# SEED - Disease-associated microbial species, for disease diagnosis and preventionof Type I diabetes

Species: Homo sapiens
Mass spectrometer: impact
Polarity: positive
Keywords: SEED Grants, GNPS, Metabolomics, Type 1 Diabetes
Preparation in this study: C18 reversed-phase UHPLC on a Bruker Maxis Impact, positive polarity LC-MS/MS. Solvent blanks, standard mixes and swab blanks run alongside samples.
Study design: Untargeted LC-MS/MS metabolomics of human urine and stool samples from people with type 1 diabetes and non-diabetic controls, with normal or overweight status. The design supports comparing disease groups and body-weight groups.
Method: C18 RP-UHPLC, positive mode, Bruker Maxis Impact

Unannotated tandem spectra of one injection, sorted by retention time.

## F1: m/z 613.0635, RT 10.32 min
590.403: 999; 590.069: 964; 590.737: 638; 609.752: 423; 610.084: 312; 317.171: 202; 591.068: 200; 609.416: 140; 610.424: 132; 591.408: 88; 589.732: 65; 226.952: 63; 216.925: 51; 611.493: 47; 589.400: 38; 610.935: 35; 611.432: 31; 611.087: 31

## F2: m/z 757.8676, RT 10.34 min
438.289: 999; 737.508: 996; 467.311: 840; 679.464: 835; 117.091: 811; 389.251: 653; 525.355: 634; 186.126: 612; 505.334: 612; 496.333: 566; 380.248: 556; 621.422: 556; 563.376: 555; 409.270: 553; 447.292: 552; 175.134: 533; 496.833: 493; 467.815: 481; 226.952: 467; 351.230: 437; 738.504: 399; 409.770: 397; 233.176: 396; 754.517: 356; 273.189: 333; 583.396: 321; 755.532: 311; 262.257: 305; 313.198: 298; 445.233: 288; 554.369: 285; 157.124: 269; 380.747: 266; 216.922: 251; 554.874: 246; 438.793: 241

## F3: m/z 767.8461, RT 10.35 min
745.183: 999; 744.849: 870; 745.519: 708; 745.853: 355; 746.193: 152; 226.951: 102; 764.196: 90; 764.533: 76; 746.512: 49; 764.863: 47; 765.578: 36; 765.544: 35

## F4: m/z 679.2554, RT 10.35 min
365.138: 999; 337.106: 434; 366.142: 225; 338.109: 112; 677.491: 48; 226.955: 31

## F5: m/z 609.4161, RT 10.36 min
609.415: 999; 590.070: 102; 590.405: 73; 607.915: 52; 590.737: 36; 607.476: 14; 129.989: 13; 607.530: 12; 591.076: 10; 380.251: 10; 505.331: 10; 158.965: 10; 606.425: 9; 226.954: 9; 606.467: 8; 607.381: 8; 337.112: 8; 216.927: 7; 265.961: 7; 409.265: 7

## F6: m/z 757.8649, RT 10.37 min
467.309: 999; 737.506: 931; 438.290: 878; 679.465: 760; 621.421: 732; 447.295: 666; 409.268: 657; 389.255: 613; 496.330: 605; 117.092: 554; 563.377: 548; 505.337: 534; 554.376: 520; 525.857: 511; 226.952: 456; 525.351: 453; 738.505: 449; 467.811: 431; 754.513: 418; 438.792: 414; 186.124: 411; 380.249: 361; 409.768: 354; 680.470: 344; 445.232: 301; 496.834: 285; 331.211: 284; 313.201: 283; 233.175: 281; 506.340: 281; 583.399: 279; 754.841: 263; 157.120: 259; 216.925: 255; 622.426: 250; 351.224: 249

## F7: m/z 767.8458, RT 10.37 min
745.183: 999; 744.848: 799; 745.518: 673; 745.852: 363; 764.527: 127; 746.184: 112; 764.862: 76; 764.194: 72; 226.952: 70; 746.523: 57; 765.540: 41

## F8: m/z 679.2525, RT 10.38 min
365.137: 999; 337.107: 508; 366.141: 268; 338.108: 99; 677.479: 65; 677.526: 50; 676.474: 40

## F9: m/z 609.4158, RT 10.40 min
609.416: 999; 607.911: 14; 590.069: 13; 590.400: 11; 447.296: 7; 505.334: 7; 389.251: 6

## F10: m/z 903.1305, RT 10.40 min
903.130: 999; 901.619: 198; 873.607: 30; 874.110: 27; 874.611: 11; 621.422: 8; 901.119: 8; 900.618: 8; 737.503: 7; 505.336: 7; 563.377: 7; 226.953: 6

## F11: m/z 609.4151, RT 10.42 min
609.415: 999; 563.377: 6

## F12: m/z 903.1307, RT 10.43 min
903.130: 999; 901.621: 162; 737.506: 7; 873.608: 7; 874.109: 7; 679.463: 7; 621.420: 6

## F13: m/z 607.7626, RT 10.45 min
447.295: 999; 505.337: 647; 389.254: 630; 563.379: 536; 380.252: 423; 438.290: 392; 496.333: 375; 409.269: 372; 117.091: 324; 605.475: 312; 331.211: 290; 351.227: 289; 506.342: 288; 467.313: 271; 604.502: 244; 313.200: 233; 564.383: 233

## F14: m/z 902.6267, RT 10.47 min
902.627: 999; 621.419: 7; 679.462: 6; 505.336: 6; 563.377: 6; 737.502: 5

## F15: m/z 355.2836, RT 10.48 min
355.283: 999; 90.975: 156; 158.964: 89; 353.197: 51; 80.949: 46

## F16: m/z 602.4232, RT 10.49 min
599.399: 999; 599.734: 914; 600.068: 914; 447.296: 392; 409.268: 340; 315.157: 323; 343.222: 322; 380.248: 247; 389.251: 242; 600.397: 232; 438.291: 215; 496.333: 201; 467.310: 176; 371.242: 162; 319.188: 137; 600.735: 135; 600.471: 134; 117.091: 131; 313.201: 119; 175.133: 115; 563.374: 109; 505.341: 102; 351.226: 91; 409.768: 88; 602.431: 87; 467.813: 85; 574.379: 81; 525.356: 80; 186.126: 79; 157.120: 79; 554.374: 79; 438.784: 78; 466.304: 77; 331.220: 73; 437.283: 70; 226.953: 69

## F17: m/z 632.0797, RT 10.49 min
609.750: 999; 609.415: 918; 610.084: 645; 610.420: 237; 226.952: 120; 608.744: 102; 609.080: 82; 610.750: 79; 158.965: 58; 317.173: 40; 629.462: 33

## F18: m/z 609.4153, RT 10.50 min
609.750: 999; 609.415: 943; 609.078: 65; 608.744: 63

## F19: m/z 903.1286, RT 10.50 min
903.129: 999; 901.619: 60; 737.500: 6; 621.420: 6

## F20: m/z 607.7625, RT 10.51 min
447.295: 999; 389.253: 955; 505.335: 801; 563.378: 691; 438.290: 549; 380.248: 542; 467.310: 500; 117.091: 464; 331.210: 450; 496.333: 423; 525.355: 402; 409.265: 391; 506.340: 371

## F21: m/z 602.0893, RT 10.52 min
599.738: 999; 599.404: 747; 600.069: 455; 389.251: 441; 447.292: 424; 438.285: 410; 409.267: 403; 380.244: 296; 467.310: 284; 343.222: 279; 505.336: 277; 496.332: 235; 600.398: 230; 319.190: 222; 117.092: 220; 315.153: 211; 351.227: 209; 525.355: 200; 467.809: 194; 563.378: 188; 331.212: 180; 157.105: 180; 226.953: 177; 371.243: 176; 313.199: 169; 233.178: 126; 438.793: 123; 115.075: 118; 554.875: 111; 337.106: 110; 496.828: 110; 81.033: 106; 503.320: 106; 158.963: 101; 175.133: 101; 409.770: 99

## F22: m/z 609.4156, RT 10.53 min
609.750: 999; 609.416: 955; 609.078: 41; 608.744: 39

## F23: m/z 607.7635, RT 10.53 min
447.295: 999; 389.252: 921; 505.335: 663; 563.376: 621; 438.291: 576; 467.310: 438; 409.268: 416; 380.250: 382; 313.201: 349; 448.297: 339; 438.790: 303; 117.091: 284; 409.772: 262

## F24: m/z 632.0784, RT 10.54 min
609.750: 999; 609.415: 853; 610.084: 570; 610.418: 253; 629.099: 226; 317.173: 182; 226.953: 171; 628.763: 148; 629.434: 106; 629.475: 70; 610.753: 60; 158.965: 52; 318.177: 44; 630.484: 40; 629.766: 37; 608.744: 34

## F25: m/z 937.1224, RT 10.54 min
902.628: 999; 903.131: 878; 903.632: 499; 904.134: 234; 904.634: 73

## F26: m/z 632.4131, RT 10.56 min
609.751: 999; 609.416: 829; 610.085: 572; 629.098: 417; 629.433: 396; 317.173: 390; 610.421: 284; 629.767: 173; 628.760: 173; 226.953: 144; 158.965: 86; 318.179: 86; 630.483: 74; 610.752: 73; 630.100: 48; 609.664: 30; 630.434: 30

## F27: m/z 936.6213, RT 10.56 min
903.129: 999; 902.628: 991; 903.632: 587; 904.132: 251; 904.636: 73; 932.649: 68; 933.152: 41

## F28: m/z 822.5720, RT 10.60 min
822.572: 999; 803.225: 82; 802.890: 52; 803.563: 51; 803.886: 22; 819.589: 16; 447.296: 16; 216.922: 15; 467.307: 15; 496.338: 15; 409.270: 11; 438.285: 11; 226.957: 11; 744.850: 10; 409.774: 10; 820.560: 10; 420.885: 10; 804.223: 10; 389.256: 9; 525.853: 9; 175.132: 8; 352.889: 8; 796.552: 8; 218.916: 8; 583.394: 7; 612.410: 7; 795.549: 7; 99.081: 7; 117.091: 7; 337.100: 7; 525.356: 7; 273.190: 7; 764.192: 7; 583.901: 6; 745.190: 6; 429.283: 6

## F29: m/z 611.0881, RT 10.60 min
609.415: 999

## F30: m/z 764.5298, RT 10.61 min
764.529: 999; 745.183: 432; 744.849: 376; 745.518: 258; 745.849: 126; 226.953: 41; 746.176: 30; 216.923: 26; 761.551: 23; 158.966: 18; 762.550: 16; 438.289: 16; 467.318: 15; 745.087: 13

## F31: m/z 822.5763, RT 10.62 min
822.573: 999; 803.229: 67; 802.888: 52; 803.559: 37; 467.315: 22; 496.830: 17; 226.955: 16; 803.896: 15; 496.324: 14; 819.593: 12; 820.607: 11; 525.351: 11; 525.862: 10; 679.463: 10; 804.230: 10; 352.894: 9; 820.560: 9; 554.876: 9; 216.926: 9; 563.370: 9; 371.233: 8; 380.255: 8; 438.293: 8; 612.415: 8; 467.809: 7; 583.392: 7; 820.917: 7; 218.920: 7; 819.532: 7

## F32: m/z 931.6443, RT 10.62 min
931.647: 999; 902.627: 134; 903.128: 91; 903.626: 34; 792.598: 25; 929.627: 16; 793.602: 14; 563.380: 11; 904.134: 10; 117.091: 9; 737.509: 9; 175.132: 9; 621.425: 8; 930.138: 8; 233.176: 8; 447.292: 7; 389.252: 7; 853.581: 7; 679.457: 6; 795.554: 6; 226.952: 6; 929.725: 6; 894.619: 5

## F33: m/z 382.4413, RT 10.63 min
382.444: 999; 381.134: 116

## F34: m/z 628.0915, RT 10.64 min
628.091: 999; 317.174: 99; 609.418: 55; 609.749: 33; 226.952: 28; 625.506: 27; 216.923: 23; 447.295: 23; 158.965: 19; 626.506: 17; 389.255: 17; 563.374: 16; 505.332: 15; 621.419: 14; 318.179: 14; 496.331: 12; 625.444: 12; 438.290: 9; 622.419: 9; 409.271: 9; 90.977: 9; 380.245: 9

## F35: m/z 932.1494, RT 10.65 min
932.150: 999; 930.640: 243; 902.631: 47; 903.127: 35; 903.631: 15; 792.598: 11; 563.382: 10; 930.151: 9; 929.650: 9; 679.457: 8; 904.121: 8

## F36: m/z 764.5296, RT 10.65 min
764.530: 999; 745.182: 302; 744.848: 300; 745.517: 151; 745.856: 81; 226.952: 48; 746.181: 33; 438.290: 15; 762.541: 15; 216.922: 14; 467.316: 13; 496.333: 13; 447.290: 13; 612.417: 12; 761.529: 11; 389.256: 11; 583.900: 11; 90.978: 10; 409.776: 10; 421.235: 10; 218.924: 10; 737.506: 9

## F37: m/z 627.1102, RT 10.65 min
317.173: 999; 625.505: 448; 226.953: 351; 447.297: 305; 621.422: 273; 505.337: 256; 158.966: 241; 216.922: 240; 389.253: 212; 409.268: 193; 438.289: 190; 609.413: 167; 117.091: 163; 622.415: 155; 563.376: 150; 315.157: 143; 467.310: 133; 624.042: 128; 496.329: 125; 609.747: 125

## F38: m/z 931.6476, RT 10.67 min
931.648: 999; 902.628: 11; 621.414: 6; 117.091: 6; 737.505: 6; 679.463: 6; 175.135: 6; 447.295: 6; 563.383: 5; 903.135: 5; 389.247: 5

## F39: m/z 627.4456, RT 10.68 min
317.174: 999; 625.503: 541; 226.952: 414; 621.420: 407; 447.293: 392; 496.330: 390; 389.251: 328; 505.336: 272; 467.312: 271; 216.924: 264; 438.292: 234; 563.376: 224; 380.246: 207; 331.213: 195; 409.263: 190; 525.352: 160

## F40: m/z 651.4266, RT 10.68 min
337.106: 999; 629.099: 957; 628.763: 942; 629.431: 549; 629.765: 227; 338.110: 206; 628.424: 138; 628.091: 115; 630.099: 89; 339.110: 41; 649.458: 31
